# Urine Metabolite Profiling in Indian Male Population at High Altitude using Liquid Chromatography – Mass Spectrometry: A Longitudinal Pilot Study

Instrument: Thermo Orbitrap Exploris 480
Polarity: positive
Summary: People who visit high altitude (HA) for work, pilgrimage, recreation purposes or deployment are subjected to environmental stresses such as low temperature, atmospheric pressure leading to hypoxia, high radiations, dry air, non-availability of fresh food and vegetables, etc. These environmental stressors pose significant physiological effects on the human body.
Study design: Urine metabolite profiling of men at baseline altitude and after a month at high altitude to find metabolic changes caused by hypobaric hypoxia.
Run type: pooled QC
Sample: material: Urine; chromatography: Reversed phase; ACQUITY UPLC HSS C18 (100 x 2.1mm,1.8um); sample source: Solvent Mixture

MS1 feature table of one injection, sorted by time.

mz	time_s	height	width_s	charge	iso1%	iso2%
254.176	473	2.8e6	5	-	-	-
503.261	473	2.4e6	4	-	-	-
344.280	474	7.3e6	4	1	19	-
362.291	474	2.1e6	7	-	-	-
374.364	475	1.4e7	7	1	24	-
203.180	475	9.3e6	9	1	18	-
490.302	475	6.7e6	5	1	30	-
510.328	475	6.7e6	5	-	-	-
370.205	475	3.1e6	4	-	-	-
533.307	475	2.3e6	5	-	-	-
221.190	476	2.0e6	7	-	-	-
214.098	477	9.0e6	4	-	-	-
286.274	477	7.8e6	4	-	-	-
256.191	477	5.7e6	4	1	20	-
488.323	478	2.6e6	9	1	29	-
532.349	478	2.2e6	8	-	-	-
444.296	478	2.0e6	9	1	33	-
343.296	479	1.3e7	4	1	19	-
432.260	479	7.9e6	8	1	25	-
449.252	479	3.0e6	10	1	31	-
240.233	479	2.0e6	4	-	-	-
425.248	480	1.6e7	5	1	27	-
493.249	480	1.1e7	5	1	24	-
390.286	480	6.9e6	3	-	-	-
418.146	480	4.8e6	4	-	-	-
164.038	480	4.1e6	4	-	-	-
358.296	481	5.3e6	4	-	-	-
510.328	481	3.2e6	5	-	-	-
493.302	481	2.2e6	6	-	-	-
394.296	482	2.8e6	4	-	-	-
370.296	483	2.8e6	5	-	-	-
418.317	483	2.3e6	6	-	-	-
258.280	484	9.4e6	4	-	-	-
318.301	485	8.7e6	4	1	16	-
376.260	486	1.8e7	4	1	20	-
421.318	486	1.2e7	4	1	24	-
209.118	486	8.0e6	5	1	15	-
251.128	486	7.0e6	5	-	-	-
398.242	486	3.2e6	4	-	-	-
279.207	487	1.2e7	5	1	19	-
317.212	487	4.0e6	4	-	-	-
205.195	487	2.7e6	4	-	-	-
610.396	488	2.1e6	5	1	44	-
198.103	489	9.9e6	5	1	12	-
114.065	489	2.9e6	4	-	-	-
235.170	489	2.5e6	5	-	-	-
286.275	490	1.2e7	4	1	16	-
346.296	491	3.2e6	4	-	-	-
219.175	492	1.4e7	4	1	16	-
404.187	492	8.6e6	4	1	20	-
427.263	492	7.1e6	4	1	23	-
495.265	492	5.8e6	4	1	27	-
121.101	492	2.1e6	5	-	-	-
402.359	493	7.3e6	6	1	24	-
374.327	493	4.2e6	6	1	24	-
304.300	494	3.0e6	3	-	-	-
432.239	495	1.3e7	5	1	28	-
437.194	495	5.2e6	5	1	27	-
446.254	495	2.4e6	5	-	-	-
453.168	495	2.3e6	5	-	-	-
382.205	496	3.5e6	5	1	20	-
261.197	496	2.8e6	5	-	-	-
314.306	498	2.4e6	3	-	-	-
402.322	499	7.6e6	4	1	23	-
374.364	504	6.7e6	4	1	24	-
286.311	504	4.1e6	4	-	-	-
180.066	505	5.8e6	14	-	-	-
105.034	505	3.9e6	15	-	-	-
346.332	505	2.9e6	4	1	25	-
242.285	506	1.5e7	4	1	19	-
458.349	506	4.3e6	6	1	29	-
356.353	508	5.9e6	4	1	25	-
358.332	509	5.7e6	4	1	20	-
344.316	510	3.0e6	4	-	-	-
263.212	512	3.3e6	6	1	19	-
118.086	513	6.8e6	38	-	-	-
344.353	513	2.3e6	4	-	-	-
386.327	515	1.8e7	4	1	22	-
185.129	519	5.2e6	30	-	-	-
358.369	521	9.1e6	4	1	21	-
180.066	521	5.6e6	10	-	-	-
118.086	526	7.3e6	11	-	-	-
284.332	527	7.8e6	4	1	21	-
372.348	527	2.4e6	4	-	-	-
101.071	529	2.5e6	5	-	-	-
152.071	529	2.5e6	11	-	-	-
414.359	533	6.0e6	4	1	27	-
180.066	534	5.3e6	9	-	-	-
105.034	534	3.7e6	22	-	-	-
620.438	534	2.1e6	4	1	43	-
103.131	535	3.2e6	6	-	-	-
101.071	536	3.1e6	7	-	-	-
144.102	537	2.0e6	41	-	-	-
118.086	541	7.0e6	10	-	-	-
180.066	541	5.4e6	9	-	-	-
101.071	543	3.5e6	7	-	-	-
152.071	544	2.4e6	13	-	-	-
149.024	544	2.4e6	6	1	11	-
185.129	550	4.6e6	21	-	-	-
103.131	550	3.4e6	12	-	-	-
105.034	550	3.5e6	5	-	-	-
101.071	550	3.5e6	8	-	-	-
152.071	551	2.3e6	13	-	-	-
787.605	556	4.2e6	65	1	29	-
688.521	556	2.1e6	6	1	33	-
762.592	557	9.1e6	66	-	-	-
873.645	557	7.9e6	26	1	49	-
101.071	557	4.2e6	7	-	-	-
644.495	557	3.2e6	6	1	35	-
600.469	558	4.8e6	6	1	30	8
556.443	559	5.6e6	6	1	27	8
734.570	559	3.3e6	64	-	-	-
512.416	560	5.7e6	6	1	24	6
185.129	561	5.0e6	15	-	-	-
468.390	561	3.9e6	6	1	32	-
424.364	561	2.6e6	5	1	28	-
786.601	562	8.8e6	68	-	-	-
101.071	562	4.8e6	6	-	-	-
180.066	563	4.7e6	4	-	-	-
507.272	565	1.2e7	4	1	33	-
523.246	565	8.6e6	4	1	39	-
516.333	565	5.2e6	4	1	38	-
558.380	565	4.9e6	4	1	36	-
986.600	565	4.5e6	4	-	-	-
585.354	565	4.3e6	4	1	44	-
556.364	565	2.8e6	6	1	31	-
337.201	565	2.6e6	4	-	-	-
584.395	565	2.2e6	6	1	46	-
498.489	567	1.7e7	4	1	32	-
101.071	569	5.7e6	6	-	-	-
873.645	570	7.4e6	15	1	54	17
118.086	570	6.7e6	51	-	-	-
702.537	572	2.1e6	6	1	40	-
614.484	573	6.7e6	6	1	29	7
185.129	573	4.3e6	6	-	-	-
658.510	573	3.7e6	6	1	37	10
336.327	573	3.5e6	4	1	26	-
512.504	574	1.2e7	4	1	37	-
570.458	574	8.6e6	6	1	31	7
526.432	575	1.1e7	6	1	31	6
482.406	576	9.5e6	6	1	33	4
438.380	577	6.6e6	6	1	23	-
394.353	577	3.4e6	5	1	24	-
352.322	578	8.7e6	4	1	26	-
465.381	578	4.5e6	4	1	27	-
103.131	578	3.4e6	5	-	-	-
397.380	578	2.5e6	4	-	-	-
101.071	579	6.0e6	12	-	-	-
300.290	579	2.0e6	4	-	-	-
782.568	580	6.6e6	53	1	47	-
570.546	580	5.9e6	4	1	43	-
540.499	585	1.4e7	4	1	36	7
646.474	586	3.4e6	129	-	-	-
690.500	586	2.3e6	108	1	36	9
335.280	586	2.2e6	14	-	-	-
471.373	586	2.2e6	121	1	19	-
598.453	587	2.7e6	6	1	28	-
378.335	588	2.8e6	6	1	21	-
338.342	589	1.5e7	5	1	23	-
101.071	589	7.3e6	11	-	-	-
469.412	589	5.2e6	5	1	27	-
356.353	589	5.0e6	5	1	24	-
584.474	589	2.9e6	6	1	37	-
554.427	589	2.7e6	5	1	31	-
313.286	589	2.1e6	4	-	-	-
540.536	590	1.3e7	4	1	37	7
540.448	590	4.2e6	6	1	33	-
136.048	590	3.5e6	12	-	-	-
510.525	590	3.2e6	4	1	39	-
510.401	590	2.4e6	6	1	35	-
496.422	591	4.9e6	6	1	31	-
452.396	591	4.2e6	6	1	29	-
408.369	591	2.6e6	6	1	21	-
466.536	592	7.8e6	4	1	35	-
136.048	593	7.7e6	5	-	-	-
115.070	593	7.4e6	81	-	-	-
227.125	593	4.5e6	15	-	-	-
353.267	593	3.2e6	4	-	-	-
554.177	594	1.8e7	5	1	40	23
371.102	594	6.5e6	5	-	-	-
537.150	594	2.6e6	5	1	39	25
101.071	596	8.2e6	4	-	-	-
282.280	596	3.4e6	4	-	-	-
598.578	597	8.9e6	4	1	41	-
354.337	599	2.9e6	4	-	-	-
321.264	600	3.6e6	107	1	19	-
616.464	600	3.0e6	63	-	-	-
630.479	600	2.7e6	49	-	-	-
129.066	600	2.4e6	100	-	-	-
383.320	600	2.0e6	23	-	-	-
171.149	602	3.0e6	84	-	-	-
331.268	604	2.5e6	24	-	-	-
568.531	604	9.9e6	4	1	38	-
118.086	605	2.2e6	32	-	-	-
124.087	606	6.1e6	11	-	-	-
103.131	606	4.2e6	4	-	-	-
101.071	609	1.0e7	23	-	-	-
568.567	609	6.3e6	5	1	37	6
103.131	609	4.3e6	6	-	-	-
143.082	610	4.2e6	24	-	-	-
494.567	611	1.9e7	4	1	34	7
406.330	613	2.0e7	4	1	28	3
497.407	613	1.9e7	4	1	27	3
429.406	613	8.9e6	4	1	29	-
422.304	613	2.4e6	4	1	18	-
341.317	615	2.5e6	4	1	22	-
649.125	615	2.1e6	4	1	50	34
227.125	618	7.2e6	8	1	9	-
626.609	618	2.6e6	5	1	56	-
136.048	619	1.9e7	5	1	4	-
381.298	619	4.8e6	4	-	-	-
739.607	619	2.2e6	4	-	-	-
101.071	624	9.1e6	8	-	-	-
166.098	624	3.0e6	56	-	-	-
124.087	625	7.5e6	8	-	-	-
596.562	627	4.7e6	5	1	41	9
572.362	627	2.0e6	4	-	-	-
103.131	628	4.6e6	10	-	-	-
504.361	628	2.4e6	5	1	33	-
1279.354	631	2.8e6	224	1	69	34
1276.355	631	2.7e6	224	1	121	-
1350.374	631	2.5e6	225	1	118	-
1072.309	636	2.7e6	10	1	93	86
596.598	636	2.4e6	7	1	43	12
522.598	637	5.6e6	13	1	38	7
723.144	638	3.6e6	4	1	54	44
707.170	638	3.1e6	5	1	65	43
124.087	643	1.1e7	9	-	-	-
124.087	647	7.9e6	9	-	-	-
101.071	651	9.6e6	72	-	-	-
103.131	654	4.5e6	18	-	-	-
610.614	654	2.3e6	9	1	40	12
139.988	655	2.1e6	19	-	-	-
103.131	657	4.0e6	3	-	-	-
122.097	657	2.2e6	17	-	-	-
776.233	662	4.8e6	7	1	69	56
781.188	662	4.4e6	6	1	64	48
797.162	662	4.2e6	6	1	72	58
550.629	662	2.8e6	11	1	44	9
122.097	664	2.2e6	13	-	-	-
124.087	665	8.4e6	7	-	-	-
1278.355	666	3.4e6	224	-	-	-
338.342	667	1.4e7	6	1	26	2
103.132	670	3.8e6	6	-	-	-
124.087	671	9.4e6	7	-	-	-
139.988	675	2.1e6	10	-	-	-
139.988	681	2.2e6	10	-	-	-
871.181	691	4.1e6	7	1	80	70
855.207	691	4.0e6	7	1	73	57
850.252	691	2.4e6	7	1	81	57
103.132	692	3.7e6	5	-	-	-
152.022	695	2.3e6	10	-	-	-
122.097	699	2.5e6	13	-	-	-
124.087	701	8.1e6	33	-	-	-
136.048	702	1.5e7	48	-	-	-
152.022	706	2.6e6	10	-	-	-
184.986	708	2.2e6	60	-	-	-
152.022	713	2.4e6	4	1	6	-
101.071	715	8.3e6	8	-	-	-
152.022	718	2.4e6	6	-	-	-
122.097	718	2.3e6	10	-	-	-
610.185	721	4.7e6	6	1	49	32
124.087	725	9.1e6	14	-	-	-
124.087	729	1.0e7	25	-	-	-
101.071	729	8.8e6	23	-	-	-
945.200	730	3.1e6	7	1	75	75
929.226	730	2.5e6	9	-	-	-
930.227	730	2.4e6	8	1	72	45
685.436	733	1.7e7	6	1	46	11
708.512	733	8.6e6	7	1	55	12
776.513	733	6.0e6	7	1	60	17
701.410	733	4.6e6	7	1	39	9
680.481	733	4.0e6	6	1	43	10
763.518	733	3.3e6	5	1	43	15
764.575	733	2.8e6	7	1	60	16
663.454	733	2.7e6	6	1	46	11
122.097	734	2.7e6	8	-	-	-
111.020	736	2.2e6	70	-	-	-
184.986	740	3.1e6	31	-	-	-
103.131	742	3.6e6	11	-	-	-
152.022	743	2.4e6	8	-	-	-
1353.373	752	2.3e6	225	-	-	-
184.986	755	3.1e6	14	-	-	-
122.097	755	2.6e6	4	-	-	-
124.087	758	9.7e6	8	-	-	-
136.048	759	1.6e7	59	1	5	-
101.071	759	9.5e6	21	-	-	-
184.986	759	3.5e6	6	-	-	-
122.097	759	2.6e6	8	-	-	-
111.020	759	2.4e6	18	-	-	-
152.022	762	2.3e6	12	-	-	-
124.087	767	7.2e6	6	-	-	-
184.986	768	3.7e6	11	-	-	-
122.097	769	2.7e6	9	-	-	-
1300.283	770	2.1e6	175	-	-	-
111.020	772	2.6e6	12	-	-	-
101.071	774	9.7e6	5	-	-	-
103.131	774	3.9e6	9	-	-	-
122.097	774	2.7e6	17	-	-	-
1373.302	776	2.7e6	172	-	-	-
152.022	779	2.4e6	22	-	-	-
166.098	781	2.1e6	115	-	-	-
184.986	782	3.6e6	11	-	-	-
124.087	784	7.4e6	17	-	-	-
101.071	789	9.9e6	17	-	-	-
124.087	791	7.6e6	6	-	-	-
122.097	792	2.8e6	4	-	-	-
111.020	794	2.6e6	18	-	-	-
122.097	797	2.6e6	15	-	-	-
101.071	799	9.9e6	11	-	-	-
111.020	801	2.5e6	13	-	-	-
426.343	802	2.0e7	5	1	22	2
470.369	802	1.9e7	5	1	27	4
514.396	802	1.7e7	5	1	24	5
382.317	802	1.4e7	6	1	23	3
558.422	802	1.3e7	5	1	28	5
440.359	802	1.1e7	5	1	23	-
454.375	802	1.1e7	6	1	29	4
410.348	802	1.1e7	5	1	24	-
484.385	802	1.1e7	6	1	29	4
498.401	802	1.0e7	5	1	27	2
528.411	802	1.0e7	5	1	26	6
602.448	802	9.9e6	5	1	30	8
396.333	802	9.0e6	5	1	21	-
542.427	802	8.8e6	5	1	30	6
343.246	802	8.4e6	4	1	18	-
387.272	802	8.4e6	5	1	19	-
572.437	802	7.5e6	5	1	34	4
321.264	802	7.2e6	6	1	18	-
646.474	802	6.8e6	5	1	37	7
586.453	802	6.7e6	5	1	30	-
366.322	802	6.5e6	5	1	19	-
357.262	802	6.1e6	4	1	18	-
327.251	802	6.0e6	5	1	20	-
630.479	802	5.3e6	5	1	35	6
431.299	802	5.2e6	4	1	21	-
371.277	802	5.1e6	5	1	21	-
313.235	802	5.0e6	4	1	14	-
616.464	802	5.0e6	6	1	38	-
338.291	802	4.9e6	6	1	21	-
401.288	802	4.5e6	5	1	25	-
690.500	802	4.4e6	5	1	28	8
660.490	802	4.4e6	4	1	29	5
335.280	802	4.3e6	5	1	19	-
415.304	802	4.2e6	5	1	23	-
299.220	802	4.1e6	6	1	17	-
352.306	802	3.9e6	6	1	17	-
349.295	802	3.8e6	5	1	16	-
674.505	802	3.5e6	5	1	34	-
734.526	802	3.5e6	5	1	36	-
365.290	802	2.8e6	6	1	14	-
459.330	802	2.7e6	5	1	26	-
475.325	802	2.6e6	7	1	28	-
718.532	802	2.6e6	4	1	41	-
445.314	802	2.4e6	5	1	27	-
704.516	802	2.3e6	5	1	40	-
748.542	802	2.0e6	4	1	23	-
184.986	804	4.0e6	18	-	-	-
103.131	804	3.6e6	8	-	-	-
124.087	805	8.1e6	16	-	-	-
101.071	806	9.0e6	5	-	-	-
111.020	814	2.9e6	10	-	-	-
1374.302	816	2.0e6	168	-	-	-
124.087	817	7.2e6	10	-	-	-
184.986	817	4.1e6	23	-	-	-
101.071	818	1.0e7	8	-	-	-
136.048	819	1.7e7	7	-	-	-
111.020	819	2.9e6	8	-	-	-
152.022	819	2.1e6	38	-	-	-
122.097	826	2.5e6	7	-	-	-
124.087	829	7.5e6	10	-	-	-
103.132	833	3.1e6	5	-	-	-
111.020	837	2.5e6	13	-	-	-
136.048	838	1.6e7	10	-	-	-
101.071	840	1.1e7	9	-	-	-
124.087	840	9.2e6	11	-	-	-
101.071	843	1.8e7	5	1	12	-
122.097	843	3.6e6	20	1	9	-
304.895	845	1.3e7	5	1	21	-
111.020	845	7.1e6	3	-	-	-
140.996	845	5.4e6	3	-	-	-
165.114	845	3.7e6	4	-	-	-
178.123	845	2.5e6	3	-	-	-
294.865	845	2.5e6	5	-	-	-
314.850	845	2.3e6	4	-	-	-
142.991	845	2.0e6	3	-	-	-
217.105	845	2.0e6	4	-	-	-
201.991	846	2.0e7	6	1	4	7
160.965	846	1.7e7	4	1	11	-
287.889	846	1.6e7	4	-	-	-
119.523	846	1.5e7	4	-	-	-
167.013	846	1.4e7	3	-	-	-
186.981	846	1.3e7	3	-	-	-
100.510	846	1.3e7	3	-	-	-
102.034	846	1.0e7	3	-	-	-
111.537	846	9.6e6	3	-	-	-
111.522	846	6.9e6	4	-	-	-
138.996	846	6.7e6	4	-	-	-
131.974	846	6.7e6	5	-	-	-
100.526	846	6.3e6	3	-	-	-
